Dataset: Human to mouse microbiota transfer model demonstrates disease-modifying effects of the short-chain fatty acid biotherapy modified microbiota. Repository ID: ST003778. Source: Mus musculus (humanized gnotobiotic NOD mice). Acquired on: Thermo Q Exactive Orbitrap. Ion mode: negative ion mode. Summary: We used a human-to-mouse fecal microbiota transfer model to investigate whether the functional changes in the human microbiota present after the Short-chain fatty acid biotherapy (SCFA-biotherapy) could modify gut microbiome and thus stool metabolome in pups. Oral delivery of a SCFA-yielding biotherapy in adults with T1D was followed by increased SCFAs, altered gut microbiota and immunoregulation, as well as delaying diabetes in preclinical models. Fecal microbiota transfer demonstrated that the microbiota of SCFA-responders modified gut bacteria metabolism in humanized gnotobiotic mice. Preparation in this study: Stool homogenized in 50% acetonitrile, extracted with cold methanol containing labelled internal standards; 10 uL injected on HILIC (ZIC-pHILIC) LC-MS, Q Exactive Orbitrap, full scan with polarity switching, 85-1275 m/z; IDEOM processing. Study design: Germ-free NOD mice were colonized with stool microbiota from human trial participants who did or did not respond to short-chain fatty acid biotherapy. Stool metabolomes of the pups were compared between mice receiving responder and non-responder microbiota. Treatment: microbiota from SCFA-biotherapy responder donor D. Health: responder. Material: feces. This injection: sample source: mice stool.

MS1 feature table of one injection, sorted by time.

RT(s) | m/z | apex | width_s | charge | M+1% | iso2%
275 | 323.1629 | 1.9e6 | 6 | - | - | -
275 | 619.3831 | 1.7e6 | 9 | - | - | -
275 | 470.2985 | 1.6e6 | 11 | - | - | -
275 | 374.2096 | 1.6e6 | 15 | - | - | -
275 | 223.1704 | 1.5e6 | 6 | - | - | -
276 | 389.2078 | 2.8e6 | 11 | - | - | -
276 | 294.1481 | 2.8e6 | 22 | - | - | -
276 | 203.1289 | 2.7e6 | 10 | - | - | -
276 | 675.3018 | 1.9e6 | 5 | - | - | -
276 | 92.5635 | 9.7e5 | 6 | - | - | -
277 | 317.6402 | 2.8e6 | 18 | - | - | -
277 | 473.3289 | 1.6e6 | 9 | - | - | -
277 | 477.2764 | 1.5e6 | 12 | - | - | -
278 | 520.3316 | 2.7e6 | 16 | - | - | -
278 | 115.0763 | 2.6e6 | 7 | - | - | -
278 | 429.2723 | 2.4e6 | 10 | - | - | -
278 | 619.2993 | 1.8e6 | 14 | - | - | -
279 | 330.2355 | 2.0e6 | 9 | - | - | -
279 | 380.1749 | 1.6e6 | 8 | - | - | -
280 | 527.3206 | 2.5e6 | 13 | - | - | -
280 | 450.2974 | 2.3e6 | 7 | - | - | -
280 | 255.1604 | 2.1e6 | 12 | - | - | -
280 | 374.1715 | 1.9e6 | 21 | - | - | -
280 | 154.0622 | 1.7e6 | 14 | - | - | -
280 | 609.5107 | 1.6e6 | 10 | - | - | -
280 | 264.6390 | 1.6e6 | 12 | - | - | -
280 | 466.2935 | 1.4e6 | 6 | - | - | -
280 | 194.5798 | 1.3e6 | 8 | - | - | -
280 | 360.1526 | 1.3e6 | 9 | - | - | -
280 | 426.1964 | 1.2e6 | 9 | - | - | -
280 | 241.1453 | 8.8e5 | 6 | - | - | -
281 | 214.6099 | 2.7e6 | 6 | - | - | -
281 | 347.2437 | 2.6e6 | 8 | - | - | -
281 | 387.2384 | 2.5e6 | 22 | - | - | -
281 | 163.1053 | 2.4e6 | 6 | - | - | -
281 | 326.1721 | 2.3e6 | 32 | - | - | -
281 | 589.3011 | 2.2e6 | 18 | - | - | -
281 | 348.1926 | 2.2e6 | 29 | - | - | -
281 | 271.1287 | 2.1e6 | 12 | - | - | -
281 | 286.6039 | 2.0e6 | 5 | - | - | -
281 | 476.2508 | 2.0e6 | 12 | - | - | -
281 | 245.6447 | 1.9e6 | 5 | - | - | -
281 | 219.0863 | 1.8e6 | 5 | - | - | -
281 | 390.2024 | 1.6e6 | 32 | - | - | -
281 | 1059.4971 | 1.6e6 | 14 | - | - | -
281 | 328.1871 | 1.4e6 | 7 | - | - | -
281 | 391.2138 | 1.3e6 | 6 | - | - | -
281 | 522.2444 | 1.3e6 | 14 | - | - | -
281 | 417.2488 | 1.3e6 | 7 | - | - | -
281 | 295.1297 | 1.3e6 | 7 | - | - | -
281 | 225.1608 | 1.2e6 | 13 | - | - | -
282 | 271.1554 | 2.6e6 | 8 | - | - | -
282 | 432.2422 | 2.2e6 | 4 | - | - | -
282 | 353.1970 | 2.2e6 | 12 | - | - | -
282 | 468.2150 | 2.1e6 | 7 | - | - | -
282 | 654.3011 | 2.1e6 | 11 | 2 | 100 | -
282 | 847.4175 | 2.0e6 | 5 | - | - | -
282 | 448.2385 | 2.0e6 | 8 | - | - | -
282 | 339.1801 | 1.7e6 | 9 | - | - | -
282 | 285.2073 | 1.7e6 | 8 | - | - | -
282 | 193.0705 | 1.7e6 | 6 | - | - | -
282 | 303.1537 | 1.7e6 | 6 | - | - | -
282 | 253.1448 | 1.6e6 | 5 | - | - | -
282 | 299.1861 | 1.6e6 | 10 | - | - | -
282 | 233.1019 | 1.5e6 | 12 | - | - | -
282 | 120.0123 | 1.5e6 | 15 | - | - | -
282 | 329.1967 | 1.4e6 | 10 | - | - | -
282 | 381.1910 | 1.3e6 | 6 | - | - | -
282 | 570.3060 | 1.3e6 | 5 | - | - | -
282 | 315.1813 | 1.3e6 | 5 | - | - | -
282 | 338.1721 | 1.3e6 | 12 | - | - | -
282 | 355.2127 | 1.2e6 | 10 | - | - | -
282 | 351.1820 | 1.1e6 | 8 | - | - | -
282 | 197.1183 | 2.8e6 | 44 | - | - | -
282 | 607.3137 | 2.6e6 | 8 | - | - | -
282 | 203.0836 | 2.6e6 | 8 | - | - | -
282 | 425.2185 | 2.6e6 | 20 | - | - | -
282 | 585.3231 | 2.4e6 | 5 | - | - | -
282 | 342.6834 | 2.4e6 | 7 | - | - | -
282 | 185.1183 | 2.3e6 | 9 | - | - | -
282 | 276.1386 | 2.3e6 | 13 | - | - | -
282 | 609.2662 | 2.3e6 | 5 | - | - | -
282 | 552.2679 | 2.3e6 | 13 | - | - | -
282 | 473.7310 | 2.2e6 | 6 | - | - | -
282 | 471.2424 | 2.2e6 | 11 | - | - | -
282 | 327.1807 | 2.2e6 | 5 | - | - | -
282 | 469.2248 | 2.0e6 | 5 | - | - | -
282 | 360.2115 | 2.0e6 | 4 | - | - | -
282 | 415.2560 | 1.9e6 | 14 | - | - | -
282 | 340.2241 | 1.9e6 | 24 | - | - | -
282 | 275.1308 | 1.9e6 | 14 | - | - | -
282 | 200.5943 | 1.6e6 | 8 | - | - | -
282 | 266.1262 | 1.6e6 | 8 | - | - | -
282 | 213.1132 | 1.5e6 | 7 | - | - | -
282 | 257.1765 | 1.5e6 | 5 | - | - | -
282 | 213.6018 | 1.3e6 | 6 | - | - | -
282 | 220.0941 | 1.1e6 | 8 | - | - | -
283 | 407.1759 | 2.4e6 | 10 | - | - | -
283 | 365.1956 | 2.3e6 | 14 | - | - | -
283 | 429.7153 | 1.8e6 | 6 | - | - | -
